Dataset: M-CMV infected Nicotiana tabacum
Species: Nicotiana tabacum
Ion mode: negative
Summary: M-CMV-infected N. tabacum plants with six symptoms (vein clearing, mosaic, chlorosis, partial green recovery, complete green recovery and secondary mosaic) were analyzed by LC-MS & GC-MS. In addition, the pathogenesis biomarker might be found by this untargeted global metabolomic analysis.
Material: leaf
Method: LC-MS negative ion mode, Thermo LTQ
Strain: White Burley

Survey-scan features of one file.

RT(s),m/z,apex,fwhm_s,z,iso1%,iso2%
34,191.0,2.0e6,2,1,5,1
34,95.1,1.5e5,5,-,-,-
34,382.6,4.8e4,2,1,12,3
34,173.1,9.9e4,3,1,7,-
35,288.9,9.4e4,3,1,9,10
35,275.0,5.3e4,3,-,-,-
36,132.9,5.4e6,3,1,5,-
36,194.8,5.5e5,3,1,4,-
36,230.9,1.9e5,3,-,-,-
36,266.8,1.8e5,3,1,10,-
36,292.7,4.7e4,2,-,-,-
36,259.1,4.1e4,3,-,-,-
36,357.0,3.3e4,3,1,17,-
36,266.1,2.6e4,3,-,-,-
36,274.1,2.0e4,3,-,-,-
36,392.9,1.7e4,3,-,-,-
36,454.6,1.5e4,2,-,-,-
36,364.5,1.2e4,2,-,-,-
36,117.1,3.0e5,2,1,6,-
36,115.1,1.6e5,3,-,-,-
36,145.0,1.4e5,2,-,-,-
36,103.0,1.1e5,3,-,-,-
36,101.2,1.7e4,2,-,-,-
36,305.0,1.2e4,3,-,-,-
36,123.2,1.1e4,2,-,-,-
36,88.4,9.8e3,2,-,-,-
36,390.9,9.8e3,3,-,-,-
37,203.0,2.2e4,2,-,-,-
37,244.0,2.2e4,2,-,-,-
37,206.9,1.9e4,2,-,-,-
37,243.1,1.1e4,2,-,-,-
37,146.0,4.5e5,2,1,12,1
37,233.0,1.6e4,3,-,-,-
37,360.2,1.5e4,3,-,-,-
37,405.0,1.2e4,2,-,-,-
37,306.9,1.0e4,3,-,-,-
37,347.0,1.0e4,6,-,-,-
37,479.9,8.1e3,3,-,-,-
37,135.0,1.1e6,2,1,6,4
37,97.0,6.0e5,3,1,2,-
